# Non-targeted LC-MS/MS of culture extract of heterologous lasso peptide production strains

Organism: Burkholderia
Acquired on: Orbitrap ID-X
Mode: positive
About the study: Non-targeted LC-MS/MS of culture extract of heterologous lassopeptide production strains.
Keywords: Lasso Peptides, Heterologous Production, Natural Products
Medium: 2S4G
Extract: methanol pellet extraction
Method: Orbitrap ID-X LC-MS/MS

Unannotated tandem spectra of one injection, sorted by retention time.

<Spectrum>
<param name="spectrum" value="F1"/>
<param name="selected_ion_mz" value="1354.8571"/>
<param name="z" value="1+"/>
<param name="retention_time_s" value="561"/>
<peak_list>
  <p mass_to_charge="1354.859" y="100"/>
  <p mass_to_charge="173.129" y="14"/>
  <p mass_to_charge="201.124" y="11"/>
  <p mass_to_charge="383.228" y="10"/>
  <p mass_to_charge="241.192" y="8"/>
  <p mass_to_charge="269.187" y="7"/>
  <p mass_to_charge="1336.846" y="7"/>
  <p mass_to_charge="496.316" y="7"/>
  <p mass_to_charge="365.220" y="7"/>
  <p mass_to_charge="728.462" y="6"/>
</peak_list>
</Spectrum>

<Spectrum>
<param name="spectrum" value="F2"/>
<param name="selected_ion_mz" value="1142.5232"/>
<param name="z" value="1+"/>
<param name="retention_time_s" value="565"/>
<peak_list>
  <p mass_to_charge="143.071" y="100"/>
  <p mass_to_charge="211.099" y="96"/>
  <p mass_to_charge="155.071" y="82"/>
  <p mass_to_charge="229.109" y="27"/>
  <p mass_to_charge="345.157" y="22"/>
  <p mass_to_charge="241.109" y="21"/>
  <p mass_to_charge="259.119" y="16"/>
  <p mass_to_charge="185.083" y="15"/>
  <p mass_to_charge="431.198" y="12"/>
  <p mass_to_charge="517.234" y="9"/>
</peak_list>
</Spectrum>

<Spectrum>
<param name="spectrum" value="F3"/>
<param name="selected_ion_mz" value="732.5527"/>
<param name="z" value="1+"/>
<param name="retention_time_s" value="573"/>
<peak_list>
  <p mass_to_charge="591.547" y="100"/>
  <p mass_to_charge="89.061" y="21"/>
  <p mass_to_charge="133.088" y="15"/>
  <p mass_to_charge="95.087" y="14"/>
  <p mass_to_charge="109.103" y="9"/>
  <p mass_to_charge="83.087" y="5"/>
  <p mass_to_charge="97.103" y="4"/>
  <p mass_to_charge="547.345" y="4"/>
  <p mass_to_charge="117.093" y="4"/>
  <p mass_to_charge="87.045" y="3"/>
</peak_list>
</Spectrum>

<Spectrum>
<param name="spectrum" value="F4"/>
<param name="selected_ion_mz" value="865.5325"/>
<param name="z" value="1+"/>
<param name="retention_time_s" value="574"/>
<peak_list>
  <p mass_to_charge="474.243" y="100"/>
  <p mass_to_charge="473.240" y="97"/>
  <p mass_to_charge="438.267" y="42"/>
  <p mass_to_charge="437.264" y="41"/>
  <p mass_to_charge="318.108" y="4"/>
  <p mass_to_charge="416.285" y="4"/>
  <p mass_to_charge="438.201" y="3"/>
  <p mass_to_charge="473.311" y="3"/>
  <p mass_to_charge="785.126" y="3"/>
  <p mass_to_charge="793.923" y="3"/>
</peak_list>
</Spectrum>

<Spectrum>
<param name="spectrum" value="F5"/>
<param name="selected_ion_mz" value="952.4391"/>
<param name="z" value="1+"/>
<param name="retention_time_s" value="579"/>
<peak_list>
  <p mass_to_charge="211.099" y="100"/>
  <p mass_to_charge="155.072" y="77"/>
  <p mass_to_charge="143.071" y="74"/>
  <p mass_to_charge="229.110" y="19"/>
  <p mass_to_charge="241.108" y="14"/>
  <p mass_to_charge="185.081" y="10"/>
  <p mass_to_charge="187.106" y="7"/>
</peak_list>
</Spectrum>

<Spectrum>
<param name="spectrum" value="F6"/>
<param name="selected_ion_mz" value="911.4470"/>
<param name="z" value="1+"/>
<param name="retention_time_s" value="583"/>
<peak_list>
  <p mass_to_charge="155.070" y="100"/>
  <p mass_to_charge="156.074" y="32"/>
  <p mass_to_charge="345.155" y="19"/>
  <p mass_to_charge="259.118" y="19"/>
  <p mass_to_charge="241.108" y="19"/>
  <p mass_to_charge="346.160" y="16"/>
  <p mass_to_charge="291.158" y="13"/>
  <p mass_to_charge="432.195" y="8"/>
  <p mass_to_charge="242.111" y="8"/>
  <p mass_to_charge="308.262" y="7"/>
</peak_list>
</Spectrum>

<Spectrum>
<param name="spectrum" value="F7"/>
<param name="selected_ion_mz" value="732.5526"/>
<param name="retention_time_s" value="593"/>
<peak_list>
  <p mass_to_charge="591.547" y="100"/>
  <p mass_to_charge="89.061" y="25"/>
  <p mass_to_charge="133.088" y="14"/>
  <p mass_to_charge="95.087" y="14"/>
  <p mass_to_charge="109.103" y="7"/>
  <p mass_to_charge="97.103" y="5"/>
  <p mass_to_charge="83.087" y="5"/>
  <p mass_to_charge="87.045" y="4"/>
  <p mass_to_charge="547.341" y="3"/>
  <p mass_to_charge="121.103" y="3"/>
</peak_list>
</Spectrum>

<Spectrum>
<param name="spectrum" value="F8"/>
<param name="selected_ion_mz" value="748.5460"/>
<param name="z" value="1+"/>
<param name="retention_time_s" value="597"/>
<peak_list>
  <p mass_to_charge="607.542" y="100"/>
  <p mass_to_charge="89.061" y="34"/>
  <p mass_to_charge="133.088" y="19"/>
  <p mass_to_charge="95.087" y="12"/>
  <p mass_to_charge="353.312" y="10"/>
  <p mass_to_charge="83.087" y="8"/>
  <p mass_to_charge="87.045" y="6"/>
  <p mass_to_charge="177.115" y="6"/>
  <p mass_to_charge="109.103" y="6"/>
  <p mass_to_charge="97.102" y="5"/>
</peak_list>
</Spectrum>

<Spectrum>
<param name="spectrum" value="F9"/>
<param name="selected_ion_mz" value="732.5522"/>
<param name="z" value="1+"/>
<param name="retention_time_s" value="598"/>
<peak_list>
  <p mass_to_charge="591.547" y="100"/>
  <p mass_to_charge="89.061" y="25"/>
  <p mass_to_charge="133.088" y="17"/>
  <p mass_to_charge="95.087" y="14"/>
  <p mass_to_charge="109.103" y="7"/>
  <p mass_to_charge="83.087" y="7"/>
  <p mass_to_charge="97.103" y="5"/>
  <p mass_to_charge="547.344" y="4"/>
  <p mass_to_charge="177.115" y="4"/>
  <p mass_to_charge="123.119" y="3"/>
</peak_list>
</Spectrum>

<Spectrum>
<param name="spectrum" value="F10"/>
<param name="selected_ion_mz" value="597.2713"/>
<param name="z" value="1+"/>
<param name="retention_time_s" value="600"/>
<peak_list>
  <p mass_to_charge="567.226" y="100"/>
  <p mass_to_charge="597.273" y="48"/>
  <p mass_to_charge="89.060" y="22"/>
  <p mass_to_charge="582.249" y="14"/>
  <p mass_to_charge="489.230" y="11"/>
  <p mass_to_charge="297.124" y="6"/>
  <p mass_to_charge="380.105" y="6"/>
  <p mass_to_charge="342.126" y="6"/>
  <p mass_to_charge="133.085" y="5"/>
  <p mass_to_charge="116.152" y="5"/>
</peak_list>
</Spectrum>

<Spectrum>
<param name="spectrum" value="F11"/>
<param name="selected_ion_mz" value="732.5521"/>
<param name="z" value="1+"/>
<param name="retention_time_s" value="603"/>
<peak_list>
  <p mass_to_charge="591.547" y="100"/>
  <p mass_to_charge="89.061" y="24"/>
  <p mass_to_charge="133.088" y="14"/>
  <p mass_to_charge="95.087" y="13"/>
  <p mass_to_charge="109.103" y="7"/>
  <p mass_to_charge="83.087" y="6"/>
  <p mass_to_charge="97.103" y="5"/>
  <p mass_to_charge="547.345" y="5"/>
  <p mass_to_charge="123.119" y="4"/>
  <p mass_to_charge="121.103" y="3"/>
</peak_list>
</Spectrum>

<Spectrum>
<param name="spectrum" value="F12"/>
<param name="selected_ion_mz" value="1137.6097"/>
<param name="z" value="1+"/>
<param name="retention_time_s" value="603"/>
<peak_list>
  <p mass_to_charge="1137.608" y="100"/>
  <p mass_to_charge="1036.560" y="13"/>
  <p mass_to_charge="709.416" y="11"/>
  <p mass_to_charge="737.411" y="10"/>
  <p mass_to_charge="1075.615" y="4"/>
  <p mass_to_charge="423.185" y="4"/>
  <p mass_to_charge="949.529" y="4"/>
  <p mass_to_charge="1119.591" y="3"/>
  <p mass_to_charge="910.826" y="3"/>
  <p mass_to_charge="529.362" y="3"/>
</peak_list>
</Spectrum>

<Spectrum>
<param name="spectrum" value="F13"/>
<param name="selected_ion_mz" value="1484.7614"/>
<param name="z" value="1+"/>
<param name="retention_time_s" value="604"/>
<peak_list>
  <p mass_to_charge="805.371" y="100"/>
  <p mass_to_charge="525.230" y="28"/>
  <p mass_to_charge="624.298" y="15"/>
  <p mass_to_charge="428.180" y="10"/>
  <p mass_to_charge="596.304" y="9"/>
  <p mass_to_charge="339.166" y="9"/>
  <p mass_to_charge="787.358" y="9"/>
  <p mass_to_charge="242.113" y="6"/>
  <p mass_to_charge="252.136" y="6"/>
  <p mass_to_charge="642.311" y="5"/>
</peak_list>
</Spectrum>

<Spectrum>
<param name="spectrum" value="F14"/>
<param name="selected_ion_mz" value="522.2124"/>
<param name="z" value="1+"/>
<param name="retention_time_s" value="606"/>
<peak_list>
  <p mass_to_charge="271.983" y="100"/>
  <p mass_to_charge="215.957" y="48"/>
  <p mass_to_charge="461.159" y="14"/>
  <p mass_to_charge="228.941" y="14"/>
  <p mass_to_charge="213.941" y="12"/>
  <p mass_to_charge="321.003" y="9"/>
  <p mass_to_charge="269.968" y="7"/>
  <p mass_to_charge="335.019" y="6"/>
  <p mass_to_charge="306.988" y="6"/>
  <p mass_to_charge="195.068" y="6"/>
</peak_list>
</Spectrum>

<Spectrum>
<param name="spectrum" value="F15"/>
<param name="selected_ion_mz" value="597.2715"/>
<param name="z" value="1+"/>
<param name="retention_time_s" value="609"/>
<peak_list>
  <p mass_to_charge="597.270" y="100"/>
  <p mass_to_charge="416.197" y="28"/>
  <p mass_to_charge="304.118" y="25"/>
  <p mass_to_charge="582.247" y="17"/>
  <p mass_to_charge="401.174" y="17"/>
  <p mass_to_charge="294.161" y="12"/>
  <p mass_to_charge="89.059" y="11"/>
  <p mass_to_charge="319.128" y="8"/>
  <p mass_to_charge="567.224" y="8"/>
  <p mass_to_charge="133.086" y="5"/>
</peak_list>
</Spectrum>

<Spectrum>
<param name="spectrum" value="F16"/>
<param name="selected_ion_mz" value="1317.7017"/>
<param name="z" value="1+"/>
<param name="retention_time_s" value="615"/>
<peak_list>
  <p mass_to_charge="642.309" y="100"/>
  <p mass_to_charge="545.257" y="11"/>
  <p mass_to_charge="525.230" y="11"/>
  <p mass_to_charge="120.081" y="10"/>
  <p mass_to_charge="428.180" y="7"/>
  <p mass_to_charge="743.356" y="7"/>
  <p mass_to_charge="339.167" y="7"/>
  <p mass_to_charge="543.241" y="6"/>
  <p mass_to_charge="252.135" y="5"/>
  <p mass_to_charge="242.114" y="5"/>
</peak_list>
</Spectrum>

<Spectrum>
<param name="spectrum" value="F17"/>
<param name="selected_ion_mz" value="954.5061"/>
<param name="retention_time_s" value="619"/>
<peak_list>
  <p mass_to_charge="221.081" y="100"/>
  <p mass_to_charge="954.502" y="43"/>
  <p mass_to_charge="220.073" y="36"/>
  <p mass_to_charge="191.070" y="26"/>
  <p mass_to_charge="278.115" y="26"/>
  <p mass_to_charge="101.059" y="17"/>
  <p mass_to_charge="219.065" y="11"/>
  <p mass_to_charge="193.049" y="9"/>
  <p mass_to_charge="231.102" y="8"/>
  <p mass_to_charge="177.054" y="8"/>
</peak_list>
</Spectrum>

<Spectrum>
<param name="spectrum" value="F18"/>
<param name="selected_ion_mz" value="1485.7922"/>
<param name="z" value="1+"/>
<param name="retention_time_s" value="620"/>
<peak_list>
  <p mass_to_charge="805.380" y="100"/>
  <p mass_to_charge="525.236" y="32"/>
  <p mass_to_charge="624.306" y="20"/>
  <p mass_to_charge="428.183" y="11"/>
  <p mass_to_charge="1287.702" y="11"/>
  <p mass_to_charge="339.170" y="10"/>
  <p mass_to_charge="596.311" y="7"/>
  <p mass_to_charge="708.327" y="7"/>
  <p mass_to_charge="906.430" y="7"/>
  <p mass_to_charge="787.369" y="6"/>
</peak_list>
</Spectrum>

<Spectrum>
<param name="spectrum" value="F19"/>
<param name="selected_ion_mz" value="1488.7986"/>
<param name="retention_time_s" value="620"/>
<peak_list>
  <p mass_to_charge="806.384" y="100"/>
  <p mass_to_charge="807.387" y="83"/>
  <p mass_to_charge="805.377" y="48"/>
  <p mass_to_charge="808.388" y="38"/>
  <p mass_to_charge="526.240" y="33"/>
  <p mass_to_charge="525.237" y="26"/>
  <p mass_to_charge="1290.714" y="21"/>
  <p mass_to_charge="527.241" y="21"/>
  <p mass_to_charge="624.306" y="16"/>
  <p mass_to_charge="625.308" y="16"/>
</peak_list>
</Spectrum>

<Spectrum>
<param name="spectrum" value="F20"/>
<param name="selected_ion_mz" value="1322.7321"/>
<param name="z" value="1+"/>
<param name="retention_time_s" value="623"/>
<peak_list>
  <p mass_to_charge="642.308" y="100"/>
  <p mass_to_charge="643.312" y="82"/>
  <p mass_to_charge="545.256" y="11"/>
  <p mass_to_charge="120.081" y="11"/>
  <p mass_to_charge="525.231" y="11"/>
  <p mass_to_charge="339.167" y="8"/>
  <p mass_to_charge="526.233" y="8"/>
  <p mass_to_charge="428.179" y="7"/>
  <p mass_to_charge="546.260" y="6"/>
  <p mass_to_charge="392.194" y="6"/>
</peak_list>
</Spectrum>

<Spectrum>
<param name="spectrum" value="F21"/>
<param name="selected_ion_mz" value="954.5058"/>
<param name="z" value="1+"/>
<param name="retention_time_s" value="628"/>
<peak_list>
  <p mass_to_charge="221.081" y="100"/>
  <p mass_to_charge="220.073" y="32"/>
  <p mass_to_charge="954.510" y="22"/>
  <p mass_to_charge="278.116" y="19"/>
  <p mass_to_charge="191.070" y="18"/>
  <p mass_to_charge="101.059" y="16"/>
  <p mass_to_charge="219.065" y="9"/>
  <p mass_to_charge="193.049" y="9"/>
  <p mass_to_charge="205.086" y="7"/>
  <p mass_to_charge="177.055" y="7"/>
</peak_list>
</Spectrum>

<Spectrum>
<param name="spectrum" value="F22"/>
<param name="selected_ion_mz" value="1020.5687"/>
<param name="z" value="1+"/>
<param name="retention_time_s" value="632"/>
<peak_list>
  <p mass_to_charge="357.176" y="100"/>
  <p mass_to_charge="260.124" y="27"/>
  <p mass_to_charge="320.127" y="11"/>
  <p mass_to_charge="120.081" y="10"/>
  <p mass_to_charge="339.166" y="5"/>
  <p mass_to_charge="321.130" y="5"/>
  <p mass_to_charge="322.126" y="5"/>
  <p mass_to_charge="458.224" y="5"/>
  <p mass_to_charge="155.081" y="5"/>
  <p mass_to_charge="256.264" y="4"/>
</peak_list>
</Spectrum>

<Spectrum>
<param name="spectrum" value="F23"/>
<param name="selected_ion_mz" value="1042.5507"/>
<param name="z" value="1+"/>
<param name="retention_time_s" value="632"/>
<peak_list>
  <p mass_to_charge="1042.552" y="100"/>
  <p mass_to_charge="978.578" y="13"/>
  <p mass_to_charge="955.514" y="13"/>
  <p mass_to_charge="911.495" y="7"/>
  <p mass_to_charge="980.555" y="5"/>
  <p mass_to_charge="1024.542" y="4"/>
  <p mass_to_charge="379.156" y="4"/>
  <p mass_to_charge="976.571" y="4"/>
  <p mass_to_charge="895.546" y="3"/>
  <p mass_to_charge="909.504" y="3"/>
</peak_list>
</Spectrum>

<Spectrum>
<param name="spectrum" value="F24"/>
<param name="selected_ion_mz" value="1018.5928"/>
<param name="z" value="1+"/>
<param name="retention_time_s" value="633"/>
<peak_list>
  <p mass_to_charge="320.128" y="100"/>
  <p mass_to_charge="407.329" y="30"/>
  <p mass_to_charge="223.076" y="23"/>
  <p mass_to_charge="166.053" y="20"/>
  <p mass_to_charge="391.164" y="16"/>
  <p mass_to_charge="628.438" y="13"/>
  <p mass_to_charge="416.289" y="8"/>
  <p mass_to_charge="699.463" y="8"/>
  <p mass_to_charge="256.130" y="7"/>
  <p mass_to_charge="188.048" y="6"/>
</peak_list>
</Spectrum>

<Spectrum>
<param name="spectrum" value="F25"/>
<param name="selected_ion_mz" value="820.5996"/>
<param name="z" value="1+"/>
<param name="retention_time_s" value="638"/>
<peak_list>
  <p mass_to_charge="89.059" y="100"/>
  <p mass_to_charge="133.085" y="88"/>
  <p mass_to_charge="635.384" y="29"/>
  <p mass_to_charge="177.112" y="22"/>
  <p mass_to_charge="820.598" y="12"/>
  <p mass_to_charge="221.138" y="6"/>
  <p mass_to_charge="131.070" y="6"/>
  <p mass_to_charge="175.096" y="5"/>
  <p mass_to_charge="309.191" y="4"/>
  <p mass_to_charge="265.165" y="3"/>
</peak_list>
</Spectrum>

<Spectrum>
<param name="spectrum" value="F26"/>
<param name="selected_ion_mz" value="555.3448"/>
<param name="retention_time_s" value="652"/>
<peak_list>
  <p mass_to_charge="456.275" y="100"/>
  <p mass_to_charge="555.344" y="83"/>
  <p mass_to_charge="218.045" y="26"/>
  <p mass_to_charge="89.059" y="17"/>
  <p mass_to_charge="173.023" y="13"/>
  <p mass_to_charge="133.085" y="8"/>
  <p mass_to_charge="438.264" y="6"/>
  <p mass_to_charge="447.321" y="5"/>
  <p mass_to_charge="131.013" y="5"/>
  <p mass_to_charge="348.251" y="4"/>
</peak_list>
</Spectrum>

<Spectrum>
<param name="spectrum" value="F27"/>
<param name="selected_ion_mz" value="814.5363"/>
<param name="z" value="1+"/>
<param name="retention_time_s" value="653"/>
<peak_list>
  <p mass_to_charge="407.327" y="100"/>
  <p mass_to_charge="628.433" y="56"/>
  <p mass_to_charge="515.349" y="39"/>
  <p mass_to_charge="416.283" y="28"/>
  <p mass_to_charge="116.070" y="26"/>
  <p mass_to_charge="256.263" y="20"/>
  <p mass_to_charge="760.588" y="19"/>
  <p mass_to_charge="699.469" y="15"/>
  <p mass_to_charge="213.160" y="15"/>
  <p mass_to_charge="187.108" y="14"/>
</peak_list>
</Spectrum>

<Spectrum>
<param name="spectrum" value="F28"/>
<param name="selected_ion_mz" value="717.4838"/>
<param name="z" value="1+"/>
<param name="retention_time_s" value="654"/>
<peak_list>
  <p mass_to_charge="89.061" y="100"/>
  <p mass_to_charge="133.088" y="58"/>
  <p mass_to_charge="407.335" y="43"/>
  <p mass_to_charge="185.168" y="20"/>
  <p mass_to_charge="504.319" y="17"/>
  <p mass_to_charge="203.143" y="16"/>
  <p mass_to_charge="256.268" y="16"/>
  <p mass_to_charge="87.045" y="15"/>
  <p mass_to_charge="576.519" y="15"/>
  <p mass_to_charge="86.098" y="15"/>
</peak_list>
</Spectrum>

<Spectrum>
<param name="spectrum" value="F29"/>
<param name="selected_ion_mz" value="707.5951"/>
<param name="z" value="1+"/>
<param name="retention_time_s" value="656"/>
<peak_list>
  <p mass_to_charge="115.088" y="100"/>
  <p mass_to_charge="377.324" y="31"/>
  <p mass_to_charge="395.335" y="20"/>
  <p mass_to_charge="378.308" y="13"/>
  <p mass_to_charge="116.072" y="12"/>
  <p mass_to_charge="359.313" y="8"/>
  <p mass_to_charge="159.079" y="3"/>
  <p mass_to_charge="133.100" y="3"/>
  <p mass_to_charge="141.068" y="2"/>
  <p mass_to_charge="95.087" y="2"/>
</peak_list>
</Spectrum>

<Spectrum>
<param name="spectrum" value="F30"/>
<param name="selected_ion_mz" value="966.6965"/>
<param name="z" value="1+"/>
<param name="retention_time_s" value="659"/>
<peak_list>
  <p mass_to_charge="133.087" y="100"/>
  <p mass_to_charge="177.114" y="24"/>
  <p mass_to_charge="768.474" y="20"/>
  <p mass_to_charge="134.090" y="14"/>
  <p mass_to_charge="131.071" y="10"/>
  <p mass_to_charge="767.476" y="10"/>
  <p mass_to_charge="221.140" y="7"/>
  <p mass_to_charge="175.098" y="7"/>
  <p mass_to_charge="117.092" y="5"/>
  <p mass_to_charge="178.117" y="5"/>
</peak_list>
</Spectrum>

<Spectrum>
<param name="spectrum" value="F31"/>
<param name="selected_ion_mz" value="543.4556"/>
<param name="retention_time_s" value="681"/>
<peak_list>
  <p mass_to_charge="89.059" y="100"/>
  <p mass_to_charge="133.086" y="49"/>
  <p mass_to_charge="329.207" y="33"/>
  <p mass_to_charge="90.063" y="32"/>
  <p mass_to_charge="134.089" y="27"/>
  <p mass_to_charge="330.210" y="23"/>
  <p mass_to_charge="135.090" y="18"/>
  <p mass_to_charge="91.064" y="18"/>
  <p mass_to_charge="328.205" y="15"/>
  <p mass_to_charge="177.112" y="8"/>
</peak_list>
</Spectrum>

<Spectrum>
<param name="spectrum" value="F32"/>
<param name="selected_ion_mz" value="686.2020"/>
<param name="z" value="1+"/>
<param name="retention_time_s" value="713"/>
<peak_list>
  <p mass_to_charge="361.027" y="100"/>
  <p mass_to_charge="360.029" y="86"/>
  <p mass_to_charge="432.088" y="72"/>
  <p mass_to_charge="362.027" y="71"/>
  <p mass_to_charge="359.029" y="58"/>
  <p mass_to_charge="431.088" y="55"/>
  <p mass_to_charge="239.095" y="54"/>
  <p mass_to_charge="91.057" y="51"/>
  <p mass_to_charge="430.090" y="45"/>
  <p mass_to_charge="357.068" y="43"/>
</peak_list>
</Spectrum>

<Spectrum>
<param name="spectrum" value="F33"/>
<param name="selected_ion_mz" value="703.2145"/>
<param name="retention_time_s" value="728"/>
<peak_list>
  <p mass_to_charge="89.061" y="100"/>
  <p mass_to_charge="133.088" y="62"/>
  <p mass_to_charge="356.077" y="45"/>
  <p mass_to_charge="355.077" y="40"/>
  <p mass_to_charge="360.036" y="27"/>
  <p mass_to_charge="359.035" y="24"/>
  <p mass_to_charge="299.068" y="23"/>
  <p mass_to_charge="223.068" y="22"/>
  <p mass_to_charge="430.099" y="19"/>
  <p mass_to_charge="300.068" y="18"/>
</peak_list>
</Spectrum>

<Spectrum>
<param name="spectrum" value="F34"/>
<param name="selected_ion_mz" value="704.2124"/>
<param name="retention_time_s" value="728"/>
<peak_list>
  <p mass_to_charge="89.061" y="100"/>
  <p mass_to_charge="357.075" y="82"/>
  <p mass_to_charge="355.077" y="72"/>
  <p mass_to_charge="133.088" y="56"/>
  <p mass_to_charge="223.068" y="41"/>
  <p mass_to_charge="356.077" y="38"/>
  <p mass_to_charge="361.033" y="36"/>
  <p mass_to_charge="431.096" y="35"/>
  <p mass_to_charge="285.015" y="32"/>
  <p mass_to_charge="359.035" y="32"/>
</peak_list>
</Spectrum>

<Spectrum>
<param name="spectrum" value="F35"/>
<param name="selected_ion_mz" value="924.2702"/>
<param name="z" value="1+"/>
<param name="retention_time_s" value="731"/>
<peak_list>
  <p mass_to_charge="355.070" y="100"/>
  <p mass_to_charge="359.028" y="46"/>
  <p mass_to_charge="429.089" y="34"/>
  <p mass_to_charge="285.010" y="33"/>
  <p mass_to_charge="299.062" y="33"/>
  <p mass_to_charge="371.101" y="27"/>
  <p mass_to_charge="341.018" y="17"/>
  <p mass_to_charge="281.052" y="17"/>
  <p mass_to_charge="223.064" y="15"/>
  <p mass_to_charge="149.045" y="12"/>
</peak_list>
</Spectrum>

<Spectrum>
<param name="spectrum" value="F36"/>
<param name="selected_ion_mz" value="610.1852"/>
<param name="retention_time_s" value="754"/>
<peak_list>
  <p mass_to_charge="355.070" y="100"/>
  <p mass_to_charge="285.010" y="28"/>
  <p mass_to_charge="221.085" y="27"/>
  <p mass_to_charge="299.062" y="26"/>
  <p mass_to_charge="239.095" y="19"/>
  <p mass_to_charge="149.045" y="16"/>
  <p mass_to_charge="310.311" y="15"/>
  <p mass_to_charge="91.057" y="13"/>
  <p mass_to_charge="282.280" y="13"/>
  <p mass_to_charge="281.052" y="13"/>
</peak_list>
</Spectrum>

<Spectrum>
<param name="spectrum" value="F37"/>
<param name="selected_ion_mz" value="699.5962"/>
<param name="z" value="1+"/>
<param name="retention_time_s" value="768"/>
<peak_list>
  <p mass_to_charge="105.002" y="100"/>
  <p mass_to_charge="429.312" y="14"/>
  <p mass_to_charge="97.103" y="10"/>
  <p mass_to_charge="85.102" y="10"/>
  <p mass_to_charge="83.087" y="8"/>
  <p mass_to_charge="89.007" y="5"/>
  <p mass_to_charge="111.118" y="5"/>
  <p mass_to_charge="699.602" y="4"/>
  <p mass_to_charge="357.285" y="2"/>
  <p mass_to_charge="89.061" y="2"/>
</peak_list>
</Spectrum>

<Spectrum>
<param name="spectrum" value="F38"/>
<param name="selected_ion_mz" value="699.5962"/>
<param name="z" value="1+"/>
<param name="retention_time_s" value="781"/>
<peak_list>
  <p mass_to_charge="105.002" y="100"/>
  <p mass_to_charge="429.312" y="14"/>
  <p mass_to_charge="97.103" y="10"/>
  <p mass_to_charge="85.102" y="10"/>
  <p mass_to_charge="83.087" y="8"/>
  <p mass_to_charge="89.007" y="5"/>
  <p mass_to_charge="111.118" y="5"/>
  <p mass_to_charge="699.607" y="4"/>
  <p mass_to_charge="357.289" y="3"/>
</peak_list>
</Spectrum>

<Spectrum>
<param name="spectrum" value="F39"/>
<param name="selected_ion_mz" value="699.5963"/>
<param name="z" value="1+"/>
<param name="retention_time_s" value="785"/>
<peak_list>
  <p mass_to_charge="105.003" y="100"/>
  <p mass_to_charge="429.315" y="18"/>
  <p mass_to_charge="104.994" y="15"/>
  <p mass_to_charge="97.103" y="11"/>
  <p mass_to_charge="85.103" y="10"/>
  <p mass_to_charge="83.087" y="7"/>
  <p mass_to_charge="89.007" y="6"/>
  <p mass_to_charge="111.119" y="6"/>
  <p mass_to_charge="357.291" y="4"/>
</peak_list>
</Spectrum>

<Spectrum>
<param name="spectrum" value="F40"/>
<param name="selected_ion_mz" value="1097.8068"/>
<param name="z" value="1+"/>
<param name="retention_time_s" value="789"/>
<peak_list>
  <p mass_to_charge="495.268" y="100"/>
  <p mass_to_charge="551.331" y="60"/>
  <p mass_to_charge="607.394" y="55"/>
  <p mass_to_charge="663.455" y="38"/>
  <p mass_to_charge="439.205" y="33"/>
  <p mass_to_charge="1097.792" y="31"/>
  <p mass_to_charge="435.360" y="11"/>
  <p mass_to_charge="383.139" y="10"/>
  <p mass_to_charge="211.109" y="8"/>
  <p mass_to_charge="427.824" y="5"/>
</peak_list>
</Spectrum>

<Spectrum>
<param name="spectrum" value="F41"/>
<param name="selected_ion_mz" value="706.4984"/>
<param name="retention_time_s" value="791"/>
<peak_list>
  <p mass_to_charge="495.276" y="100"/>
  <p mass_to_charge="551.340" y="54"/>
  <p mass_to_charge="607.404" y="43"/>
  <p mass_to_charge="439.213" y="39"/>
  <p mass_to_charge="663.468" y="31"/>
  <p mass_to_charge="383.150" y="9"/>
  <p mass_to_charge="495.189" y="4"/>
  <p mass_to_charge="495.150" y="3"/>
  <p mass_to_charge="89.061" y="2"/>
</peak_list>
</Spectrum>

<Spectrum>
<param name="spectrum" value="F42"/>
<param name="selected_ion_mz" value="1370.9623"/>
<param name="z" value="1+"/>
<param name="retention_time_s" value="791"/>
<peak_list>
  <p mass_to_charge="495.266" y="100"/>
  <p mass_to_charge="663.453" y="99"/>
  <p mass_to_charge="607.391" y="67"/>
  <p mass_to_charge="551.328" y="67"/>
  <p mass_to_charge="439.204" y="29"/>
  <p mass_to_charge="708.511" y="16"/>
  <p mass_to_charge="383.140" y="5"/>
  <p mass_to_charge="355.071" y="3"/>
  <p mass_to_charge="327.078" y="3"/>
</peak_list>
</Spectrum>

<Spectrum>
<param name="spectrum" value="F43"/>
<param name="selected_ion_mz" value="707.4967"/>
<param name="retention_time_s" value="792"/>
<peak_list>
  <p mass_to_charge="707.505" y="100"/>
  <p mass_to_charge="496.279" y="58"/>
  <p mass_to_charge="552.343" y="40"/>
  <p mass_to_charge="608.407" y="34"/>
  <p mass_to_charge="495.276" y="34"/>
  <p mass_to_charge="664.471" y="27"/>
  <p mass_to_charge="440.216" y="18"/>
  <p mass_to_charge="439.213" y="16"/>
  <p mass_to_charge="551.340" y="15"/>
  <p mass_to_charge="607.403" y="7"/>
</peak_list>
</Spectrum>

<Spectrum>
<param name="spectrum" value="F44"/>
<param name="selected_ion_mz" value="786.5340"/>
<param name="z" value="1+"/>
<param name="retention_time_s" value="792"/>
<peak_list>
  <p mass_to_charge="124.086" y="100"/>
  <p mass_to_charge="495.266" y="46"/>
  <p mass_to_charge="551.328" y="26"/>
  <p mass_to_charge="607.391" y="20"/>
  <p mass_to_charge="663.453" y="17"/>
  <p mass_to_charge="439.204" y="14"/>
  <p mass_to_charge="383.141" y="4"/>
  <p mass_to_charge="516.426" y="3"/>
  <p mass_to_charge="89.059" y="2"/>
</peak_list>
</Spectrum>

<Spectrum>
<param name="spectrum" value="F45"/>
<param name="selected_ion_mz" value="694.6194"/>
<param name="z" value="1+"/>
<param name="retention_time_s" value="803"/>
<peak_list>
  <p mass_to_charge="89.059" y="100"/>
  <p mass_to_charge="327.201" y="66"/>
  <p mass_to_charge="133.086" y="61"/>
  <p mass_to_charge="177.112" y="12"/>
  <p mass_to_charge="694.618" y="10"/>
  <p mass_to_charge="283.175" y="5"/>
  <p mass_to_charge="239.149" y="4"/>
  <p mass_to_charge="221.139" y="4"/>
  <p mass_to_charge="87.044" y="4"/>
  <p mass_to_charge="117.091" y="3"/>
</peak_list>
</Spectrum>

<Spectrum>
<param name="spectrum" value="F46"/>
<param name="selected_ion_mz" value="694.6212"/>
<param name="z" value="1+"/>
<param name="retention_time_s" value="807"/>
<peak_list>
  <p mass_to_charge="89.059" y="100"/>
  <p mass_to_charge="327.201" y="72"/>
  <p mass_to_charge="133.085" y="65"/>
  <p mass_to_charge="177.112" y="12"/>
  <p mass_to_charge="694.618" y="11"/>
  <p mass_to_charge="283.175" y="6"/>
  <p mass_to_charge="239.149" y="5"/>
  <p mass_to_charge="87.044" y="4"/>
  <p mass_to_charge="221.138" y="3"/>
  <p mass_to_charge="117.090" y="3"/>
</peak_list>
</Spectrum>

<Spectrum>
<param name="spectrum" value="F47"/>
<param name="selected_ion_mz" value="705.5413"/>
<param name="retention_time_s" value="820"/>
<peak_list>
  <p mass_to_charge="564.519" y="100"/>
  <p mass_to_charge="89.061" y="68"/>
  <p mass_to_charge="117.093" y="65"/>
  <p mass_to_charge="173.157" y="40"/>
  <p mass_to_charge="175.136" y="28"/>
  <p mass_to_charge="133.088" y="26"/>
  <p mass_to_charge="115.113" y="26"/>
  <p mass_to_charge="115.077" y="22"/>
  <p mass_to_charge="233.179" y="21"/>
  <p mass_to_charge="705.549" y="21"/>
</peak_list>
</Spectrum>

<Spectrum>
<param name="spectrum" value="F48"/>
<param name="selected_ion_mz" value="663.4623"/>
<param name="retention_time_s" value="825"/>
<peak_list>
  <p mass_to_charge="663.465" y="100"/>
  <p mass_to_charge="495.266" y="89"/>
  <p mass_to_charge="551.329" y="41"/>
  <p mass_to_charge="439.204" y="41"/>
  <p mass_to_charge="607.392" y="26"/>
  <p mass_to_charge="383.141" y="17"/>
  <p mass_to_charge="327.078" y="4"/>
</peak_list>
</Spectrum>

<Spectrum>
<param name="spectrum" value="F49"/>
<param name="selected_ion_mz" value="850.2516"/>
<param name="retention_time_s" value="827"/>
<peak_list>
  <p mass_to_charge="355.070" y="100"/>
  <p mass_to_charge="359.028" y="37"/>
  <p mass_to_charge="285.010" y="34"/>
  <p mass_to_charge="299.062" y="33"/>
  <p mass_to_charge="371.102" y="26"/>
  <p mass_to_charge="429.090" y="23"/>
  <p mass_to_charge="281.051" y="18"/>
  <p mass_to_charge="223.063" y="16"/>
  <p mass_to_charge="341.018" y="15"/>
  <p mass_to_charge="149.044" y="11"/>
</peak_list>
</Spectrum>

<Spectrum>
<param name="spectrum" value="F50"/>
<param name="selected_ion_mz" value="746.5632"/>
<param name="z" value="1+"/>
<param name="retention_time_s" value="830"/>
<peak_list>
  <p mass_to_charge="89.061" y="100"/>
  <p mass_to_charge="133.088" y="66"/>
  <p mass_to_charge="547.343" y="22"/>
  <p mass_to_charge="177.115" y="14"/>
  <p mass_to_charge="87.045" y="13"/>
  <p mass_to_charge="221.142" y="4"/>
  <p mass_to_charge="131.072" y="4"/>
  <p mass_to_charge="309.197" y="2"/>
  <p mass_to_charge="175.099" y="2"/>
  <p mass_to_charge="283.181" y="2"/>
</peak_list>
</Spectrum>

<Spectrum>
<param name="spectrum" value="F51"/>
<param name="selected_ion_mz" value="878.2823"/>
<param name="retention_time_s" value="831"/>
<peak_list>
  <p mass_to_charge="133.086" y="100"/>
  <p mass_to_charge="679.413" y="29"/>
  <p mass_to_charge="177.112" y="28"/>
  <p mass_to_charge="710.562" y="14"/>
  <p mass_to_charge="403.930" y="11"/>
  <p mass_to_charge="155.166" y="9"/>
  <p mass_to_charge="113.059" y="6"/>
  <p mass_to_charge="94.128" y="6"/>
</peak_list>
</Spectrum>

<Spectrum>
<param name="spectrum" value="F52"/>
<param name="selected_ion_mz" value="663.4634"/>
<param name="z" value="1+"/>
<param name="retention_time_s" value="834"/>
<peak_list>
  <p mass_to_charge="663.472" y="100"/>
  <p mass_to_charge="495.271" y="40"/>
  <p mass_to_charge="439.209" y="19"/>
  <p mass_to_charge="551.335" y="19"/>
  <p mass_to_charge="607.398" y="10"/>
  <p mass_to_charge="383.146" y="9"/>
  <p mass_to_charge="327.083" y="2"/>
  <p mass_to_charge="89.060" y="2"/>
  <p mass_to_charge="365.217" y="1"/>
  <p mass_to_charge="430.169" y="1"/>
</peak_list>
</Spectrum>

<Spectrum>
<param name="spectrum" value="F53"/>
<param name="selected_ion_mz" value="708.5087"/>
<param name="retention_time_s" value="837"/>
<peak_list>
  <p mass_to_charge="708.509" y="100"/>
  <p mass_to_charge="495.276" y="87"/>
  <p mass_to_charge="551.340" y="53"/>
  <p mass_to_charge="607.403" y="39"/>
  <p mass_to_charge="663.466" y="32"/>
  <p mass_to_charge="439.212" y="30"/>
  <p mass_to_charge="89.061" y="19"/>
  <p mass_to_charge="133.088" y="12"/>
  <p mass_to_charge="297.231" y="11"/>
  <p mass_to_charge="327.207" y="11"/>
</peak_list>
</Spectrum>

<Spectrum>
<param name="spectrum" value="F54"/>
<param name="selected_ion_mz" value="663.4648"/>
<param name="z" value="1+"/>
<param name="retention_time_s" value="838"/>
<peak_list>
  <p mass_to_charge="663.464" y="100"/>
  <p mass_to_charge="495.265" y="23"/>
  <p mass_to_charge="439.203" y="11"/>
  <p mass_to_charge="551.328" y="11"/>
  <p mass_to_charge="607.391" y="6"/>
  <p mass_to_charge="383.141" y="4"/>
  <p mass_to_charge="365.210" y="1"/>
  <p mass_to_charge="495.348" y="1"/>
  <p mass_to_charge="327.077" y="1"/>
  <p mass_to_charge="89.059" y="1"/>
</peak_list>
</Spectrum>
